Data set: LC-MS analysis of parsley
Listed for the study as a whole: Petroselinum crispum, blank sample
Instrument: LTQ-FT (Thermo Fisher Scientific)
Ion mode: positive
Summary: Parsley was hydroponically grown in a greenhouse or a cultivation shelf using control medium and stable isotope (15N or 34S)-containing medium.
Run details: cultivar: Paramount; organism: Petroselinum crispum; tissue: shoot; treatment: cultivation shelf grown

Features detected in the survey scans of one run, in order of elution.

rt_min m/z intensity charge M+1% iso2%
13.81 543.132 4.1e5 1 22 -
13.86 645.164 1.6e5 1 20 -
13.86 337.089 1.6e5 - - -
13.89 664.116 4.2e5 1 21 -
13.89 607.208 4.1e5 1 20 -
13.89 621.187 3.5e5 1 23 -
13.89 348.070 3.0e5 - - -
13.89 659.143 2.3e5 1 24 -
13.92 614.310 1.7e5 - - -
13.94 308.091 4.7e6 1 8 4
13.94 604.201 3.5e5 1 27 -
13.94 928.271 3.3e5 1 33 -
13.94 606.217 2.5e5 1 22 33
13.94 646.176 2.5e5 1 26 -
13.94 332.134 2.1e5 1 12 -
13.94 962.245 2.0e5 - - -
13.94 576.207 2.0e5 - - -
13.94 964.826 1.9e5 - - -
13.94 952.271 1.9e5 1 48 21
13.94 517.718 1.8e5 - - -
13.94 562.953 1.7e5 - - -
13.94 552.876 1.6e5 - - -
13.97 692.217 4.9e5 1 31 -
13.97 678.238 3.5e5 1 34 -
13.97 614.300 1.5e5 - - -
14.00 650.207 1.7e5 1 19 -
14.06 409.110 1.6e5 - - -
14.16 613.137 1.8e5 1 26 -
14.19 242.990 1.6e5 - - -
14.24 585.106 2.6e5 1 22 7
14.54 381.079 3.1e5 1 13 8
14.62 444.156 1.5e5 2 34 -
14.65 548.203 2.5e5 2 39 -
14.95 423.017 2.3e5 1 13 4
14.98 230.990 2.9e5 1 4 8
15.01 647.075 4.0e5 1 20 7
15.04 532.136 4.0e5 2 38 -
15.04 855.169 1.7e5 1 36 -
15.10 455.048 2.5e5 1 14 5
15.10 417.196 2.0e5 - - -
15.25 663.143 3.0e5 1 25 6
15.37 540.170 2.9e5 2 42 -
15.57 444.156 2.4e5 2 36 -
15.57 548.705 1.8e5 1 12 -
15.73 548.203 4.1e5 1 15 -
18.12 358.170 1.6e5 1 15 -
18.18 379.100 1.9e5 - - -
20.30 308.091 3.1e6 1 7 3
20.30 664.116 2.8e5 1 19 -
20.30 648.227 2.2e5 1 24 8
20.30 646.176 1.9e5 - - -
20.33 604.201 1.7e5 1 27 -
20.42 332.134 1.6e5 1 13 -
21.28 470.108 1.9e5 1 22 -
21.32 444.156 4.0e5 - - -
21.38 209.102 1.6e5 1 13 -
21.41 417.196 9.7e5 1 18 2
21.41 371.155 2.9e5 1 17 -
21.41 547.699 2.6e5 - - -
21.45 548.203 1.1e6 2 42 -
21.45 209.102 2.0e5 1 10 -
21.64 358.171 2.8e5 - - -
21.71 379.100 1.5e5 - - -
22.94 698.307 1.9e5 1 28 -
23.83 388.181 2.1e5 1 14 2
24.99 358.170 1.3e6 1 11 1
24.99 386.202 1.5e5 1 11 -
25.02 698.306 2.9e6 1 23 5
25.02 719.237 3.5e5 1 27 6
25.02 473.187 2.8e5 1 22 -
25.02 605.229 2.1e5 1 28 6
25.02 878.309 2.0e5 2 80 -
25.02 379.100 2.0e5 1 16 6
25.02 708.241 1.8e5 2 61 -
25.02 1048.379 1.5e5 2 78 -
25.21 538.127 1.8e5 1 20 8
26.18 538.127 4.6e5 1 16 7
26.33 583.242 2.4e5 2 44 -
26.80 498.139 3.0e5 1 7 -
26.80 472.187 2.9e5 2 42 -
26.80 582.739 2.6e5 - - -
26.83 583.242 7.5e5 2 50 -
26.83 445.228 2.0e5 1 15 -
27.42 474.181 2.1e5 - - -
27.84 726.338 1.4e6 1 25 6
28.20 747.269 2.0e5 1 26 8
28.20 913.349 1.8e5 2 67 -
28.20 393.116 1.7e5 1 15 9
28.20 295.102 1.6e5 1 14 -
28.23 726.338 2.1e6 1 24 5
28.23 372.186 1.2e6 1 11 1
28.23 520.239 8.8e5 1 21 2
28.23 487.202 2.1e5 1 18 -
28.23 619.245 1.9e5 1 26 7
28.23 736.271 1.6e5 2 55 -
28.23 559.196 1.5e5 2 56 -
28.77 589.197 1.4e6 1 22 4
28.77 606.224 7.6e5 1 21 5
28.77 312.129 6.8e5 1 11 -
28.77 543.155 2.3e5 1 20 6
28.77 277.092 1.8e5 1 14 -
28.77 627.153 1.6e5 1 21 6
28.77 936.204 1.6e5 1 66 23
28.88 460.181 1.3e6 1 19 1
28.97 520.239 1.6e5 1 27 -
29.25 589.197 5.9e5 1 21 5
29.25 312.129 3.8e5 1 11 -
29.25 606.224 3.0e5 1 24 4
29.71 729.353 3.1e5 1 33 7
29.71 382.207 2.2e5 1 15 -
30.73 825.322 5.2e5 1 33 9
30.73 842.349 2.4e5 1 29 7
30.76 430.192 4.1e5 1 15 2
30.76 339.092 2.8e5 1 12 -
30.94 314.181 5.6e5 1 10 1
30.94 610.328 1.9e5 1 27 4
30.94 342.212 1.8e5 1 15 -
30.96 726.339 1.9e5 1 30 7
31.02 339.092 2.1e5 - - -
31.14 446.223 2.7e5 1 15 3
32.13 715.315 1.9e5 1 35 8
32.16 364.196 3.2e5 1 17 1
32.16 693.332 1.7e5 1 34 9
32.88 617.228 7.9e5 1 22 4
32.88 634.255 6.1e5 1 25 4
32.88 326.144 5.0e5 1 11 2
32.88 557.171 1.7e5 1 22 4
32.88 291.107 1.5e5 1 12 -
32.88 655.185 1.5e5 1 22 6
33.28 450.197 2.7e5 1 21 -
33.69 655.270 5.0e5 1 30 6
33.81 468.207 1.5e5 1 22 -
33.84 651.240 2.2e5 1 30 5
33.93 893.293 1.7e5 1 38 12
33.96 464.176 4.8e5 1 17 3
33.99 613.176 6.5e5 1 26 4
33.99 595.166 2.7e5 1 30 5
34.21 832.345 2.3e5 1 38 11
34.21 339.092 1.6e5 - - -
34.36 501.218 1.8e5 1 20 -
34.39 754.370 1.0e6 1 28 6
34.39 386.202 7.7e5 1 13 2
34.95 649.291 1.9e5 1 27 3
35.37 597.181 1.6e5 1 31 5
35.59 398.202 1.9e5 1 15 -
35.82 543.255 3.3e5 - - -
35.95 487.207 2.1e5 1 30 -
35.98 344.134 3.0e5 - - -
36.10 611.161 8.7e5 1 26 5
36.26 485.222 2.8e6 1 17 2
36.26 502.249 1.6e5 - - -
36.32 817.219 1.7e5 1 43 14
36.46 487.192 4.1e5 1 20 2
36.52 641.170 1.8e6 1 25 5
36.73 355.102 1.8e5 1 17 -
36.81 595.165 2.8e6 1 26 4
36.91 787.207 7.9e5 1 37 9
37.10 480.244 1.9e5 1 20 -
37.32 420.186 1.0e6 1 14 1
37.32 822.338 9.3e5 1 33 8
37.41 758.269 4.6e5 1 33 6
37.47 801.225 2.0e5 1 40 13
37.55 356.116 3.6e5 1 16 6
37.55 697.138 1.6e5 1 27 -
37.57 697.160 2.8e6 1 28 6
37.65 519.244 4.2e5 1 24 3
37.74 831.234 7.0e5 1 39 10
37.74 441.233 2.7e5 1 21 -
38.05 727.169 6.8e6 1 25 6
38.08 727.147 3.1e5 1 35 8
38.13 521.202 3.4e5 1 28 4
38.21 771.213 1.2e6 1 35 10
38.32 441.233 1.6e6 1 15 2
38.32 458.260 2.2e5 1 21 -
38.32 309.191 2.0e5 1 12 -
38.47 387.201 1.7e5 - - -
38.55 801.221 4.3e6 1 35 8
38.60 333.191 1.7e5 1 17 -
38.75 430.228 2.4e5 1 21 -
38.78 771.213 2.2e5 1 36 10
38.84 697.161 1.3e6 1 28 6
38.91 387.201 2.9e6 1 16 1
38.91 773.396 4.7e5 1 38 7
39.01 463.218 1.7e5 1 22 -
39.18 727.171 4.1e5 1 34 6
39.51 389.217 3.3e5 1 18 -
39.65 482.260 1.6e5 1 20 -
39.68 571.223 2.2e5 1 24 5
39.83 452.191 8.1e5 1 20 2
39.86 499.238 6.2e5 1 21 2
40.14 389.217 4.8e5 1 19 2
40.19 783.160 1.1e6 1 34 9
40.22 363.165 5.6e5 1 14 2
40.40 813.208 3.7e5 1 36 9
40.40 629.265 3.7e5 1 27 -
40.52 413.108 3.3e5 1 17 -
40.52 662.287 2.9e5 1 23 5
40.52 340.160 2.8e5 1 13 -
40.52 430.134 1.7e5 1 15 -
40.55 645.260 7.1e5 1 28 5
40.58 813.172 5.4e5 1 32 11
40.64 499.239 2.3e5 1 20 -
40.76 496.181 1.5e5 1 24 -
40.85 434.202 2.9e5 1 18 3
40.97 455.249 2.8e5 1 19 -
40.97 474.254 2.7e5 1 21 -
40.99 502.286 1.6e5 1 21 -
41.05 495.150 1.7e5 - - -
41.25 441.233 2.2e5 1 21 -
41.35 553.249 1.6e5 1 23 -
41.45 548.143 1.9e5 1 26 -
41.83 599.197 1.3e6 1 24 4
41.83 455.249 1.7e5 1 24 -
41.86 344.134 3.9e5 - - -
41.86 436.218 1.7e5 1 22 -
41.98 473.202 3.2e5 1 22 2
42.04 456.186 1.8e5 1 19 -
42.07 609.145 1.6e5 1 30 -
42.16 611.160 8.3e5 1 24 4
42.49 549.254 5.5e5 1 24 3
42.68 690.238 1.8e7 1 27 5
42.68 581.151 1.6e5 1 35 -
42.70 1280.427 1.5e5 1 70 29
42.77 608.219 5.6e5 1 28 5
42.80 429.139 2.0e5 - - -
42.82 503.191 1.3e6 1 25 3
42.82 471.150 1.7e5 1 23 -
42.84 538.229 1.6e5 1 29 -
42.89 704.256 4.0e5 1 32 8
42.94 1210.437 1.6e5 1 53 30
42.96 690.238 2.0e7 1 28 5
43.03 734.229 5.3e5 1 36 8
43.10 841.351 2.2e5 1 41 11
43.41 395.191 2.0e5 1 18 -
43.46 720.249 2.3e6 1 29 6
43.54 503.249 4.8e5 1 22 2
43.54 374.145 2.0e5 - - -
43.64 734.228 2.8e6 1 34 6
43.64 1078.307 1.5e5 1 51 18
43.73 720.249 2.0e6 - - -
43.78 345.083 1.9e5 - - -
44.10 694.219 3.9e5 1 31 6
44.13 677.193 1.8e5 1 32 6
44.28 680.165 3.3e5 1 28 7
44.35 787.208 5.5e5 1 38 9
44.38 465.233 2.6e5 1 20 -
44.44 505.264 1.9e6 1 23 2
44.44 373.222 2.8e5 1 19 -
44.50 813.209 3.0e5 1 38 9
44.53 764.240 3.7e5 1 36 7
44.66 433.113 2.5e5 1 19 -
44.75 817.219 4.6e5 1 42 9
44.75 695.146 4.0e5 1 31 8
44.75 847.230 2.0e5 1 38 11
44.81 430.134 6.4e5 1 16 -
44.84 413.108 9.5e5 1 17 2
44.84 842.236 2.5e5 1 40 10
44.87 825.209 8.8e5 1 40 9
44.87 845.271 3.0e5 1 41 12
44.87 661.161 1.7e5 1 32 -
44.90 497.114 1.7e5 1 21 -
44.93 555.156 2.0e5 1 25 -
44.96 883.251 8.6e5 1 41 12
44.96 719.204 4.6e5 1 32 8
44.99 900.279 3.6e5 1 43 -
44.99 489.180 3.1e5 1 9 -
45.02 471.149 4.0e6 1 17 1
45.02 307.102 1.2e6 1 12 -
45.02 958.320 5.9e5 1 48 13
45.02 289.092 1.6e5 1 25 -
45.05 941.292 1.2e6 1 46 14
45.05 777.245 7.9e5 1 34 8
45.05 613.198 4.1e5 1 27 5
45.05 325.113 2.2e5 - - -
45.05 516.208 2.1e5 1 27 -
45.05 348.129 1.7e5 1 12 -
45.08 697.162 1.8e5 1 28 15
45.11 667.151 1.2e6 1 30 7
45.13 488.176 1.5e6 - - -
45.13 289.092 1.5e5 - - -
45.19 665.282 5.7e5 1 33 7
45.21 1035.300 6.8e5 1 51 17
45.21 589.192 1.8e5 1 28 -
45.24 977.258 2.3e5 1 49 13
45.27 271.060 3.2e5 1 11 -
45.30 433.171 2.6e5 1 22 -
45.32 1132.317 2.2e5 1 25 9
45.40 1130.309 2.1e6 - - -
45.43 565.154 2.5e7 1 21 3
45.43 271.060 4.3e5 1 19 -
45.51 1129.303 4.1e6 - - -
45.51 1131.313 7.8e5 - - -
45.54 1129.239 2.8e5 1 51 18
45.69 993.289 2.4e5 1 51 19
45.78 429.139 3.0e5 1 19 -
45.78 873.210 1.8e5 1 43 13
45.78 446.166 1.6e5 1 20 -
45.81 599.197 2.2e5 1 26 7
45.94 695.293 3.0e5 1 38 9
45.94 1159.315 2.3e5 1 54 24
46.05 1189.326 5.6e5 1 58 19
46.45 301.071 2.3e5 1 16 -
46.48 595.164 1.4e7 1 21 3
46.51 1189.324 2.4e6 1 56 20
46.51 595.151 5.8e5 1 28 4
46.70 373.222 3.5e5 1 20 -
46.75 535.109 1.6e5 1 28 6
46.90 651.154 3.7e6 1 26 5
46.98 663.266 2.0e5 1 35 7
47.29 433.113 7.8e5 1 21 2
47.36 737.229 2.6e5 1 29 9
47.40 677.283 1.7e5 1 39 54
47.43 679.297 1.8e6 1 33 6
47.45 900.380 2.1e5 1 49 12
47.49 654.175 1.7e5 1 18 -
47.54 1119.379 6.2e5 1 55 22
47.54 486.255 3.9e5 1 21 -
47.57 937.451 6.7e5 1 46 12
47.57 469.228 5.1e5 1 19 3
47.57 339.092 2.6e5 1 12 -
47.63 1303.315 6.6e5 - - -
47.74 271.060 5.1e5 1 19 -
47.74 271.059 1.7e5 1 22 -
47.74 962.245 1.5e5 - - -
47.76 964.826 1.6e5 - - -
47.79 651.113 8.1e5 1 33 17
47.79 517.718 1.6e5 - - -
47.79 614.306 1.5e5 - - -
47.82 651.154 8.1e7 1 31 6
47.82 552.885 1.7e5 - - -
47.82 691.103 1.7e5 - - -
47.82 519.212 1.6e5 1 22 -
47.85 651.174 9.5e5 1 28 6
47.85 614.318 2.0e5 - - -
48.06 1301.221 1.7e5 1 72 31
48.08 1304.319 2.0e5 - - -
48.11 1301.307 2.9e6 1 60 -
48.29 1331.320 9.8e5 1 68 30
48.36 598.227 9.5e6 1 28 4
48.49 457.207 2.1e5 1 29 -
48.63 301.071 2.4e5 1 20 -
48.70 681.165 3.3e7 1 25 5
48.70 301.071 2.9e5 - - -
48.70 393.118 1.6e5 1 22 -
48.75 446.166 1.1e6 - - -
48.78 1361.328 2.0e6 1 64 -
48.78 429.139 8.0e5 1 22 3
48.78 411.129 2.9e5 1 18 -
48.80 857.274 3.9e5 1 43 -
48.80 393.118 2.1e5 1 17 -
48.80 1364.339 2.0e5 - - -
48.80 614.316 1.7e5 - - -
48.80 552.887 1.6e5 - - -
48.82 677.194 2.2e5 1 32 7
48.82 447.169 1.9e5 - - -
48.84 874.300 3.3e5 1 48 16
48.87 1109.301 6.3e5 1 53 22
48.87 614.336 1.6e5 - - -
48.89 647.272 1.6e5 1 39 -
48.91 552.896 1.6e5 - - -
48.91 522.224 1.5e5 1 30 -
48.93 679.296 1.5e7 1 30 5
49.00 642.218 2.4e6 1 34 7
49.24 677.283 2.2e5 1 38 -
49.27 737.154 7.4e6 1 28 6
49.38 459.223 5.3e5 1 23 2
49.47 665.208 4.2e5 1 30 6
49.50 652.160 4.3e5 - - -
49.52 823.230 6.2e5 1 40 9
49.62 651.155 1.5e6 - - -
49.80 553.156 1.6e5 1 24 -
49.95 271.060 2.3e5 1 16 -
50.00 519.112 1.3e7 1 20 2
50.00 1037.221 9.8e5 1 48 16
50.03 271.060 2.4e5 1 19 -
50.09 767.167 3.3e5 1 33 11
50.17 613.270 1.2e6 1 24 4
50.17 630.297 3.8e5 1 24 5
50.17 483.135 1.8e5 1 19 -
50.27 572.255 1.7e5 1 24 -
50.51 512.270 1.5e5 1 25 -
50.58 737.192 6.4e5 1 33 9
50.58 679.187 2.1e5 - - -
50.60 654.297 1.5e5 1 28 -
50.75 677.281 1.3e6 1 32 5
50.91 1097.242 4.0e5 1 55 19
50.91 549.111 2.1e5 1 23 6
50.94 549.123 4.3e6 1 22 3
51.25 857.214 2.4e5 1 42 12
51.59 466.265 1.7e5 1 23 -
51.61 890.497 1.7e5 1 42 12
51.66 751.207 2.0e6 1 32 6
51.66 607.166 5.3e5 1 26 5
51.66 693.166 3.6e5 1 31 8
51.74 557.281 5.4e5 1 24 3
51.74 689.323 5.0e5 1 30 6
51.74 425.238 2.2e5 1 17 -
51.74 1088.545 2.0e5 2 72 -
51.74 849.470 1.9e5 1 37 10
51.74 876.428 1.8e5 2 77 -
